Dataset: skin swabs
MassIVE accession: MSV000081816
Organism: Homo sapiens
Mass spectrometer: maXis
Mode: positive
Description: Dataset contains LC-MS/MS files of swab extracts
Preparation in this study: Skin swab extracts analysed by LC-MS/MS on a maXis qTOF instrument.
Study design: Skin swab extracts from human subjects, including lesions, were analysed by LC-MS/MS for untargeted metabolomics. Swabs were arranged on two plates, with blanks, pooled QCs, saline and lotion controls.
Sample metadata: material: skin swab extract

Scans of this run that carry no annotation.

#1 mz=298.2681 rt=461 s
[
109.1021=11.8%
113.1194=10.5%
139.9558=14.0%
173.0214=10.9%
187.9883=16.0%
221.2264=11.3%
233.9833=13.0%
239.2418=19.3%
240.2402=10.7%
257.2445=100.0%
258.2674=3.8%
273.8698=10.9%
280.0746=8.2%
298.2702=33.2%
]

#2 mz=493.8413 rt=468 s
[
97.1026=44.5%
103.0763=71.3%
113.1209=48.8%
117.0914=89.0%
157.1221=75.1%
175.1347=100.0%
188.1050=77.5%
195.1417=48.8%
242.1842=62.7%
261.1654=56.4%
314.3104=47.4%
315.2393=74.7%
366.2763=43.5%
485.3393=53.6%
]

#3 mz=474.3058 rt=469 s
[
89.0614=100.0%
137.1332=57.0%
141.1619=58.6%
155.1746=55.3%
209.1953=49.2%
229.2171=58.1%
236.0293=50.8%
242.8482=54.2%
242.9820=59.8%
331.1777=63.7%
351.6982=59.2%
407.2853=54.2%
441.3238=54.7%
463.3406=58.1%
]

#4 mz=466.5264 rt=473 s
[
117.0888=1.3%
214.2474=1.5%
215.2511=1.7%
231.1076=0.8%
242.2837=1.6%
298.3420=2.5%
299.2393=0.9%
299.3553=1.7%
339.2149=0.9%
389.2484=1.0%
411.3029=1.3%
430.2864=0.7%
430.6753=1.1%
466.5328=100.0%
]

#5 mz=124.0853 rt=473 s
[
123.0925=4.9%
123.9651=10.2%
124.0389=5.5%
124.0874=100.0%
]

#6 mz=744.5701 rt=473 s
[
89.0607=2.7%
115.0635=2.7%
133.0881=8.9%
177.1116=7.8%
205.1390=2.8%
225.2584=4.4%
231.1987=2.5%
343.2288=2.8%
534.3083=2.7%
727.5515=7.7%
728.5629=3.0%
741.1609=2.6%
742.5456=2.5%
744.5800=100.0%
]

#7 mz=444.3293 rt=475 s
[
99.0794=11.3%
101.0954=19.9%
115.1107=58.1%
117.0927=62.9%
173.1505=59.4%
173.1851=14.7%
175.1323=100.0%
176.1384=13.1%
177.1384=11.4%
217.1965=14.1%
228.1384=11.5%
233.1772=31.7%
291.2161=18.7%
407.2943=13.1%
]

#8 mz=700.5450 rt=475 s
[
86.1038=28.6%
101.0723=26.6%
103.0790=44.7%
115.0735=44.4%
117.0960=31.8%
134.0933=26.9%
228.1167=30.1%
239.1662=36.1%
267.1840=29.5%
313.3144=26.6%
375.2845=29.5%
683.5278=100.0%
684.5419=35.5%
698.5430=28.4%
]

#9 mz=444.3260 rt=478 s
[
115.1147=35.9%
116.1188=23.1%
117.0930=100.0%
126.0797=27.9%
173.1533=42.3%
175.1316=50.0%
219.1456=27.9%
233.1764=50.0%
291.2181=23.4%
381.1053=25.3%
429.0946=35.9%
429.9533=23.4%
441.3075=25.3%
442.3548=33.0%
]

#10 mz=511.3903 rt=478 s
[
80.9499=12.1%
127.1461=14.8%
163.1142=14.3%
171.1765=17.8%
175.1477=18.8%
176.1188=12.2%
205.1429=12.3%
226.1053=12.5%
228.1186=28.6%
261.2188=100.0%
262.2209=16.3%
319.2693=35.9%
495.4016=13.0%
509.8437=17.8%
]

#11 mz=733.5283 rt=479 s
[
99.0826=37.4%
133.0926=46.5%
159.1262=47.3%
173.1529=65.9%
185.1923=41.5%
226.9601=40.2%
233.1742=65.1%
289.2377=41.5%
324.2438=53.5%
426.2480=40.7%
631.3680=40.2%
692.0615=46.1%
730.4992=100.0%
731.5107=46.1%
]

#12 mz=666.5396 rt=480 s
[
145.1225=100.0%
146.1277=16.5%
217.1773=20.2%
218.1824=4.4%
289.2364=37.6%
361.2953=9.8%
362.2971=4.0%
433.3553=8.1%
505.4078=7.2%
577.4757=5.9%
649.5232=29.2%
650.5240=11.0%
651.5168=4.2%
663.4426=4.8%
]

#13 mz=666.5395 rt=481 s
[
117.0925=8.3%
135.1070=5.8%
145.1224=100.0%
175.1302=9.5%
217.1802=20.3%
289.2379=20.9%
290.2350=5.6%
361.2925=7.3%
644.5864=7.5%
649.5225=22.8%
650.5325=10.6%
663.4383=8.9%
663.9389=6.6%
664.4822=6.1%
]

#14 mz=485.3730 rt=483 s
[
89.0624=100.0%
115.1170=99.0%
117.0899=75.2%
149.9749=66.7%
163.1201=63.8%
170.2064=62.8%
195.1211=50.5%
202.9628=61.9%
212.1627=73.3%
228.1150=53.3%
273.1677=75.2%
443.2910=48.5%
443.8248=63.8%
483.3947=80.0%
]

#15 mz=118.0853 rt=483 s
[
102.6346=2.4%
113.9704=10.9%
118.0872=100.0%
]

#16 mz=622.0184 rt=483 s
[
117.0877=37.0%
175.1367=43.8%
213.1485=36.2%
291.2216=34.7%
300.1525=35.5%
315.1786=34.7%
315.2850=33.6%
464.2760=35.1%
490.3081=34.3%
559.0323=32.4%
619.3636=34.3%
619.4197=100.0%
619.9178=49.8%
620.4288=98.5%
]

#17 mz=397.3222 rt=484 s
[
206.9945=5.2%
227.9758=8.2%
228.1435=5.4%
285.0456=8.8%
338.1506=8.5%
338.3547=7.0%
355.7904=6.6%
379.3172=11.5%
390.6998=4.8%
395.0204=2.4%
395.2242=11.8%
397.3271=100.0%
]

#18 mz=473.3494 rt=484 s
[
115.1120=75.8%
117.0911=100.0%
131.0704=19.4%
143.1048=22.0%
162.9176=19.4%
173.1543=23.8%
176.1333=17.7%
188.1632=21.4%
231.1993=31.1%
233.1759=37.6%
256.2100=16.8%
267.1836=18.1%
373.2379=19.4%
392.7459=18.6%
]

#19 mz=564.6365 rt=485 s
[
103.0777=10.4%
223.0360=10.3%
231.1636=11.0%
279.2047=11.0%
310.3089=8.8%
315.3022=9.6%
448.9436=8.8%
489.3074=10.8%
490.3249=9.0%
513.3763=9.5%
561.3857=11.6%
561.8647=9.3%
562.3928=19.5%
564.6434=100.0%
]

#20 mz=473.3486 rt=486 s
[
99.0846=10.9%
115.0756=11.4%
115.1131=71.7%
117.0916=88.7%
173.1539=100.0%
175.1318=53.9%
176.1360=21.3%
233.1750=31.4%
233.2070=10.8%
251.1876=12.2%
261.2137=10.7%
291.2131=27.0%
293.2180=10.0%
349.2636=10.3%
]

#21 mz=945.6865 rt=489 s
[
101.0976=5.7%
115.1117=43.5%
116.1149=7.2%
117.0922=13.2%
173.1543=100.0%
174.1590=15.3%
175.1318=5.2%
231.1969=59.2%
232.1982=5.3%
233.1792=6.1%
289.2389=24.5%
290.2426=9.0%
348.2820=5.9%
405.3228=6.1%
]

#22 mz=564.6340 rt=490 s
[
99.0804=100.0%
105.0459=65.2%
117.0917=80.0%
147.1031=63.4%
157.1277=63.4%
221.1358=66.9%
228.1288=73.0%
299.2934=86.9%
299.3459=86.9%
310.3042=62.6%
331.2464=65.2%
353.2295=63.4%
417.2419=66.9%
561.8777=71.3%
]

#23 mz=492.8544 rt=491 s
[
101.0963=80.8%
173.1538=48.0%
177.0284=88.8%
184.8922=61.6%
220.1695=100.0%
228.1145=56.0%
233.1785=48.0%
254.8318=46.4%
286.0831=46.4%
323.0323=64.8%
397.3329=56.0%
446.9417=52.0%
447.2971=60.8%
448.3267=45.6%
]

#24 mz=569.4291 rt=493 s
[
89.0640=34.0%
99.0822=58.6%
99.1047=26.9%
117.0937=30.6%
127.1505=28.7%
157.1251=31.5%
163.1135=55.2%
177.1340=37.0%
261.2203=100.0%
262.2238=39.5%
319.2597=74.7%
319.7425=35.5%
550.3699=29.3%
566.6204=55.6%
]

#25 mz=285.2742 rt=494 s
[
80.9468=9.4%
117.0909=6.4%
127.1488=7.9%
177.1582=6.5%
182.1551=4.6%
202.1914=8.7%
228.1199=46.6%
234.8911=8.6%
242.1982=3.7%
263.8864=6.6%
265.2571=5.4%
268.0411=7.5%
283.2907=8.0%
285.2755=100.0%
]

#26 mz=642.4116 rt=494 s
[
103.0795=88.3%
139.0956=83.8%
157.1213=72.9%
175.1324=79.3%
198.0881=72.9%
213.2108=82.9%
221.1564=100.0%
223.8811=74.8%
285.1571=73.8%
391.3155=72.0%
626.9488=79.3%
639.5833=78.4%
639.7291=73.8%
640.4551=81.1%
]

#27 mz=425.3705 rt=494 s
[
126.1367=75.0%
137.1292=83.9%
152.1128=53.7%
193.1442=66.9%
193.1987=77.2%
197.1363=75.7%
199.0052=63.2%
205.2007=73.6%
228.1196=100.0%
296.2466=56.6%
338.1794=71.3%
345.7669=65.4%
367.3252=64.0%
407.3676=53.7%
]

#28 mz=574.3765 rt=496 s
[
89.0601=51.2%
115.0814=50.2%
133.0853=69.3%
161.1195=46.0%
177.1121=100.0%
178.1126=39.5%
221.1455=40.9%
243.1512=50.2%
345.1747=42.3%
428.7551=38.6%
439.7594=40.0%
546.3833=45.1%
571.4211=43.7%
572.0586=41.4%
]

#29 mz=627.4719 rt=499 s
[
101.0580=35.0%
117.0976=19.1%
175.1336=33.6%
184.0225=20.1%
193.1235=61.9%
261.2172=100.0%
289.2032=23.6%
309.2060=53.1%
319.2616=79.7%
320.2711=20.5%
355.0659=19.1%
371.1014=51.2%
624.3862=21.7%
625.4259=37.3%
]

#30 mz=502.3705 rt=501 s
[
101.0967=5.4%
115.0755=15.1%
115.1123=47.8%
116.1149=5.0%
117.0918=100.0%
118.0943=4.6%
173.1537=41.9%
175.1344=60.5%
231.1951=5.2%
233.1750=26.8%
234.1778=6.4%
291.2150=10.3%
292.2249=5.3%
349.2598=5.3%
]
